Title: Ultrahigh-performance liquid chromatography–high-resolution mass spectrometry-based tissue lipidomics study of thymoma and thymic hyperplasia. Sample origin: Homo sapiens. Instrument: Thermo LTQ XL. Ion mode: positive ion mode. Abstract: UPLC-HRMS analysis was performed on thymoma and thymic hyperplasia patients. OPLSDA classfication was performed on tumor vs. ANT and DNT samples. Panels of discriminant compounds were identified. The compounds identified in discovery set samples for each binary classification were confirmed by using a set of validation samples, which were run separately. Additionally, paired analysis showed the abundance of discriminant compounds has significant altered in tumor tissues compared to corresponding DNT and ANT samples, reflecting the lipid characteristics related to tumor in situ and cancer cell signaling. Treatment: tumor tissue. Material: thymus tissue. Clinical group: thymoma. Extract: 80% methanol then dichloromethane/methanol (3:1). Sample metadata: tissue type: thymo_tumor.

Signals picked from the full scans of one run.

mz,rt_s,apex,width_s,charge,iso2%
173.795,408,7.0e4,5,-,-
196.856,408,4.9e4,5,-,-
782.405,408,4.6e4,12,3,-
782.340,408,3.7e4,13,2,-
198.743,408,3.4e4,12,-,-
783.727,408,2.5e4,9,-,-
782.319,408,2.3e4,13,-,-
783.805,408,2.1e4,12,1,-
782.172,408,1.4e4,6,-,-
729.590,409,1.0e5,11,1,-
195.770,409,3.3e4,11,-,-
782.293,409,2.3e4,13,2,-
785.114,409,2.0e4,7,1,-
788.965,409,1.6e4,13,-,-
782.132,409,1.4e4,10,-,-
195.645,410,6.9e4,18,-,-
173.907,410,6.7e4,8,-,-
783.638,410,5.9e4,12,-,-
783.666,410,5.6e4,12,1,18
782.808,410,3.7e4,8,1,28
782.329,410,3.6e4,13,3,-
195.895,410,3.3e4,18,-,-
782.888,410,2.8e4,11,2,-
782.244,410,2.6e4,11,-,-
782.866,410,2.2e4,12,2,-
783.831,410,2.0e4,7,1,-
782.258,410,1.9e4,13,-,-
784.506,410,1.8e4,13,-,-
767.530,410,1.4e4,6,-,-
783.228,410,1.4e4,10,-,-
786.577,411,8.2e4,15,-,-
196.859,411,5.3e4,11,-,-
783.461,411,3.4e4,15,-,-
782.270,411,2.4e4,14,-,-
783.418,411,2.0e4,11,3,-
782.821,411,2.0e4,14,-,-
782.968,411,1.9e4,12,1,60
785.122,411,1.9e4,16,1,-
782.188,411,1.9e4,6,-,-
781.572,411,1.7e4,11,2,-
782.951,411,1.7e4,10,2,-
782.120,411,1.6e4,11,-,-
783.042,411,1.5e4,7,3,-
782.503,412,1.3e5,15,-,-
782.633,412,1.1e5,16,1,21
808.542,412,8.7e4,17,-,-
782.305,412,2.1e4,14,-,-
782.850,412,2.0e4,14,2,-
782.932,412,1.4e4,7,2,-
783.517,413,7.0e4,14,1,-
808.501,413,4.8e4,10,1,-
196.863,413,4.7e4,5,-,-
782.158,413,1.7e4,13,-,-
782.733,414,4.3e4,14,-,-
785.596,414,3.6e4,8,-,-
722.511,414,3.6e4,12,1,-
198.857,414,2.3e4,11,-,-
429.307,414,2.1e4,16,-,-
808.407,414,2.0e4,14,-,-
797.583,414,1.7e4,15,-,-
812.539,414,1.4e4,17,-,-
198.979,414,1.4e4,9,-,-
809.554,414,6.8e4,11,1,-
808.711,414,4.0e4,8,-,-
822.596,414,3.2e4,14,1,-
884.612,414,2.1e4,17,1,-
808.760,414,1.7e4,12,-,-
808.354,414,1.5e4,6,3,-
809.491,414,1.5e4,7,-,-
809.612,415,8.3e4,12,-,-
782.773,415,2.9e4,10,-,-
782.359,415,2.9e4,5,3,-
808.362,415,2.3e4,7,3,-
202.399,415,2.0e4,13,-,-
808.333,415,1.6e4,5,2,-
202.148,416,4.1e4,13,-,-
198.740,416,3.6e4,16,-,-
809.658,416,3.6e4,11,-,-
732.446,416,3.1e4,12,-,-
808.382,416,2.1e4,4,3,-
810.551,416,2.1e4,11,-,-
732.336,416,1.6e4,8,2,-
733.523,417,6.8e4,8,-,-
733.491,417,3.1e4,10,-,-
782.409,417,2.4e4,10,-,-
189.238,417,2.2e4,18,-,-
618.197,417,1.9e4,11,-,-
754.574,417,1.8e4,10,-,-
732.593,418,1.1e5,11,1,-
732.685,418,3.7e4,9,-,-
733.514,418,3.2e4,11,-,-
808.685,418,3.1e4,11,-,-
808.440,418,2.6e4,16,-,-
808.740,418,2.4e4,9,-,-
808.425,418,2.0e4,10,-,-
754.533,418,2.0e4,11,-,-
732.272,418,1.9e4,8,-,-
192.293,418,1.6e4,8,-,-
733.654,418,1.6e4,11,-,-
734.864,418,1.4e4,9,-,-
808.628,419,9.9e4,12,1,-
808.526,419,7.4e4,11,1,-
808.653,419,7.2e4,11,-,-
198.744,419,4.1e4,4,-,-
808.491,419,3.9e4,11,-,-
273.493,419,3.6e4,15,-,-
965.933,419,2.0e4,14,-,-
830.564,419,1.8e4,7,-,-
732.280,419,1.4e4,7,-,-
183.141,420,5.1e4,11,-,-
733.422,420,2.2e4,7,-,-
732.309,420,2.0e4,5,2,-
732.826,420,1.8e4,4,-,-
704.521,420,1.5e4,10,-,-
732.807,421,2.3e4,8,-,-
183.391,421,2.2e4,12,-,-
198.748,421,1.9e4,16,-,-
732.884,421,1.5e4,5,-,-
661.527,421,1.4e4,8,-,-
732.638,421,5.7e4,10,1,-
732.464,421,5.2e4,8,-,-
732.648,421,4.8e4,13,-,-
732.671,421,3.0e4,11,-,-
780.587,421,2.3e4,9,1,-
732.410,421,2.2e4,5,-,-
732.315,421,1.6e4,7,2,-
732.664,422,4.2e4,11,-,-
732.453,422,4.0e4,8,-,-
809.552,422,3.4e4,4,-,-
816.585,422,3.4e4,11,-,-
186.350,423,2.2e4,9,-,-
904.586,423,2.0e4,8,1,-
165.570,423,1.7e4,6,-,-
928.586,424,5.6e4,8,1,-
196.858,424,5.4e4,16,-,-
816.550,424,2.2e4,10,-,-
196.863,425,5.4e4,5,-,-
759.480,425,4.7e4,18,-,-
817.590,425,1.6e4,10,-,-
758.148,426,2.2e4,7,-,-
759.059,426,1.9e4,7,3,-
760.780,426,1.4e4,6,3,-
758.448,427,6.4e4,18,3,-
758.407,427,6.0e4,13,1,28
758.319,427,4.3e4,12,-,-
758.789,427,4.1e4,15,-,-
758.892,427,3.4e4,11,2,-
760.620,427,3.0e4,10,2,-
759.410,427,2.7e4,6,2,-
758.964,427,2.5e4,14,-,-
758.164,427,2.3e4,17,-,-
758.109,427,2.0e4,10,-,-
758.142,427,1.9e4,11,-,-
760.763,427,1.9e4,15,2,-
761.244,427,1.8e4,11,-,-
759.155,427,1.7e4,7,-,-
758.050,427,1.7e4,9,-,-
761.080,427,1.6e4,5,-,-
761.609,427,1.6e4,19,-,-
757.995,427,1.4e4,9,-,-
759.629,428,9.4e4,16,-,-
758.432,428,7.8e4,14,1,24
758.690,428,5.2e4,11,-,-
758.334,428,4.2e4,14,2,-
758.796,428,4.2e4,8,-,-
759.433,428,3.9e4,10,1,-
759.704,428,3.8e4,12,1,-
758.219,428,3.2e4,11,-,-
758.854,428,3.1e4,18,2,-
759.179,428,2.5e4,16,-,-
758.930,428,2.3e4,15,-,-
758.186,428,2.3e4,17,-,-
758.972,428,2.2e4,15,3,-
874.534,428,2.0e4,18,-,-
758.079,428,1.6e4,9,-,-
1172.827,428,1.5e4,6,-,-
759.922,428,1.5e4,11,2,-
758.472,429,1.2e5,16,-,-
758.682,429,9.1e4,17,-,-
759.505,429,8.9e4,16,1,-
758.399,429,6.1e4,14,3,-
283.741,429,4.6e4,49,-,-
760.537,429,4.3e4,16,-,-
758.155,429,2.7e4,13,1,-
761.003,429,2.7e4,19,1,-
758.252,429,2.4e4,17,-,-
429.312,429,2.4e4,16,-,-
758.226,429,2.3e4,18,-,-
752.540,429,2.0e4,12,-,-
759.237,429,2.0e4,10,2,-
757.946,429,2.0e4,5,-,-
760.956,429,1.9e4,9,-,-
758.747,429,5.5e4,18,1,-
758.382,429,5.2e4,14,3,-
168.684,429,4.8e4,7,-,-
758.297,429,4.7e4,14,2,-
758.873,429,4.4e4,11,1,39
758.367,429,4.3e4,16,3,-
758.845,429,4.1e4,10,2,-
759.109,429,2.5e4,5,3,-
757.572,429,2.5e4,12,2,-
759.139,429,1.9e4,13,-,-
759.888,429,1.8e4,8,2,-
758.026,429,1.7e4,11,-,-
759.987,429,1.6e4,4,2,-
759.847,429,1.6e4,18,3,-
760.073,429,1.4e4,6,3,-
758.270,430,5.2e4,13,2,-
189.770,430,5.1e4,14,-,-
758.287,430,4.6e4,12,2,-
758.835,430,4.4e4,10,2,-
758.310,430,4.4e4,13,3,-
759.674,430,4.4e4,18,1,-
758.811,430,3.7e4,18,2,-
198.753,430,3.7e4,4,-,-
758.258,430,3.4e4,12,2,-
758.244,430,3.2e4,10,1,-
758.902,430,3.1e4,14,-,-
759.198,430,2.3e4,12,1,-
759.862,430,2.2e4,13,1,-
759.781,430,2.2e4,16,-,-
759.211,430,2.1e4,7,2,-
759.025,430,2.0e4,19,3,-
760.901,430,1.9e4,7,-,-
760.008,430,1.8e4,11,-,-
752.892,430,1.7e4,11,-,-
764.313,430,1.5e4,17,-,-
760.971,430,1.4e4,11,3,-
189.645,431,8.9e4,21,2,-
758.345,431,5.5e4,12,3,-
758.326,431,5.4e4,17,3,-
759.664,431,5.2e4,17,1,-
759.471,431,5.0e4,15,1,22
758.819,431,4.3e4,11,2,-
189.895,431,3.8e4,21,-,-
759.802,431,2.7e4,13,-,-
794.980,431,2.5e4,11,-,-
758.952,431,2.3e4,12,2,-
760.026,431,2.0e4,10,-,-
618.211,431,1.8e4,7,-,-
758.978,431,1.7e4,7,3,-
758.041,431,1.7e4,9,-,-
757.887,431,1.7e4,6,-,-
757.961,431,1.6e4,10,-,-
762.576,432,1.0e5,18,-,-
760.608,432,6.5e4,14,-,-
759.378,432,2.8e4,11,3,-
759.258,432,2.3e4,13,-,-
965.945,432,1.9e4,14,-,-
760.057,432,1.6e4,12,3,-
759.933,432,1.4e4,10,3,-
764.673,432,1.4e4,18,-,-
760.835,432,1.4e4,12,-,-
758.463,433,8.8e4,15,1,26
760.599,433,7.4e4,15,1,-
759.462,433,5.6e4,15,1,19
759.685,433,4.3e4,11,1,-
758.914,433,4.0e4,11,2,-
198.744,433,3.8e4,8,-,-
758.235,433,3.5e4,13,-,-
758.938,433,2.5e4,13,3,-
794.971,433,2.3e4,14,-,-
758.211,433,2.3e4,12,-,-
758.174,433,2.2e4,13,-,-
759.368,433,2.0e4,16,1,-
759.223,433,2.0e4,13,-,-
759.496,434,5.7e4,17,1,-
758.195,434,2.3e4,8,-,-
759.098,434,2.1e4,4,3,-
758.131,434,1.9e4,15,-,-
758.121,434,1.9e4,14,-,-
759.015,434,1.8e4,11,-,-
759.292,434,1.8e4,18,-,-
761.305,434,1.7e4,18,-,-
759.654,435,6.4e4,14,-,-
758.706,435,5.5e4,18,-,-
758.277,435,2.5e4,19,-,-
758.922,435,2.4e4,17,-,-
759.080,435,2.0e4,9,-,-
759.643,436,7.4e4,18,-,-
171.352,436,4.6e4,10,-,-
759.696,436,2.8e4,24,-,-
759.049,436,1.8e4,8,-,-
758.099,436,1.6e4,9,-,-
192.984,436,1.6e4,11,-,-
784.516,437,8.2e4,14,-,-
784.680,437,5.7e4,4,1,-
784.502,437,5.5e4,11,-,-
784.473,437,5.2e4,11,1,-
820.581,437,5.0e4,15,1,-
784.491,437,4.7e4,13,-,-
171.464,437,4.1e4,9,-,-
198.741,437,3.4e4,16,-,-
784.466,437,3.2e4,6,1,-
618.187,437,1.6e4,8,-,-
192.977,437,1.5e4,12,-,-
784.542,438,1.3e5,12,1,17
788.592,438,5.3e4,14,-,-
784.446,438,3.4e4,9,1,-
198.746,438,3.3e4,6,-,-
192.855,438,3.2e4,13,-,-
758.772,438,2.8e4,8,-,-
759.518,439,5.8e4,9,-,-
784.326,439,2.4e4,8,2,-
785.709,439,1.7e4,10,-,-
759.813,439,1.7e4,17,-,-
787.144,439,1.6e4,11,-,-
759.126,439,1.6e4,16,-,-
784.250,439,1.5e4,4,2,-
196.864,440,4.1e4,6,-,-
784.410,440,2.4e4,7,3,-
784.429,440,2.3e4,9,3,-
784.341,440,1.8e4,9,2,-
784.818,440,1.7e4,10,-,-
759.791,440,1.6e4,5,-,-
132.101,441,5.4e4,37,-,-
736.584,441,4.0e4,12,1,-
522.595,441,3.1e4,14,1,-
784.455,441,2.9e4,15,-,-
784.379,441,1.8e4,6,2,-
784.796,441,1.7e4,13,-,-
784.649,442,1.1e5,14,1,15
784.530,442,1.1e5,11,1,11
196.860,442,4.9e4,6,-,-
758.671,442,4.6e4,7,-,-
743.531,442,3.9e4,11,-,-
273.493,442,3.7e4,18,-,-
786.562,442,2.8e4,13,-,-
784.438,442,2.6e4,13,1,-
785.717,442,1.6e4,13,-,-
965.916,442,1.5e4,8,-,-
784.629,443,1.5e5,12,-,-
784.641,443,9.1e4,15,1,18
785.643,443,4.4e4,15,1,-
785.514,443,3.8e4,15,-,-
785.667,443,2.4e4,8,-,-
758.353,443,2.1e4,5,-,-
784.359,443,1.7e4,10,3,-
742.573,443,1.4e4,21,-,-
842.622,443,2.6e4,8,1,-
758.764,443,1.8e4,4,-,-
758.480,444,2.2e4,8,-,-
794.606,444,2.1e4,5,-,-
785.613,445,1.2e5,15,-,-
740.547,445,3.6e4,7,1,-
740.497,445,2.1e4,8,-,-
808.550,445,1.4e4,4,-,-
796.581,446,1.1e5,13,-,-
758.608,446,9.4e4,4,-,-
103.111,446,2.0e4,12,-,-
766.493,446,1.9e4,18,-,-
632.522,446,1.4e4,13,-,-
771.570,446,1.4e4,12,-,-
766.588,447,2.8e4,4,-,-
838.558,447,1.8e4,10,-,-
766.468,447,1.7e4,12,-,-
840.607,448,2.3e4,11,-,-
806.565,449,8.3e4,17,1,-
797.584,449,4.7e4,12,-,-
705.620,449,2.5e4,7,-,-
526.290,449,2.4e4,10,1,-
799.620,449,2.1e4,10,-,-
823.599,449,1.4e4,9,-,-
196.864,450,3.3e4,7,-,-
808.538,450,2.0e4,13,-,-
762.597,450,1.9e4,10,-,-
656.522,450,1.7e4,15,1,-
625.497,450,1.7e4,6,-,-
690.541,451,1.2e5,9,1,8
102.127,451,9.0e4,16,-,-
764.520,451,1.8e4,17,-,-
766.480,451,1.6e4,7,-,-
690.505,451,6.0e4,20,1,11
854.571,452,1.3e5,12,1,13
824.612,452,1.3e5,10,1,12
766.516,452,6.3e4,8,1,-
759.595,452,3.0e4,5,-,-
808.646,452,2.0e4,8,-,-
808.512,452,1.9e4,10,-,-
146.165,452,1.5e4,14,-,-
809.559,452,1.5e4,8,-,-
766.598,453,1.1e5,8,1,-
196.862,454,4.0e4,17,-,-
907.595,454,2.7e4,12,-,-
766.632,454,2.3e4,12,-,-
767.614,454,2.2e4,13,-,-
766.481,454,1.7e4,4,-,-
524.502,454,1.6e4,7,-,-
100.623,455,2.7e4,6,-,-
813.618,455,2.6e4,10,-,-
748.564,455,1.6e4,5,-,-
625.489,455,1.4e4,13,-,-
808.558,456,4.0e4,14,-,-
931.606,456,3.8e4,13,1,-
785.456,456,1.9e4,21,-,-
808.656,456,1.8e4,11,-,-
100.512,457,9.3e4,10,-,-
808.547,457,4.1e4,11,1,-
758.601,457,2.9e4,12,-,-
809.625,457,2.2e4,14,-,-
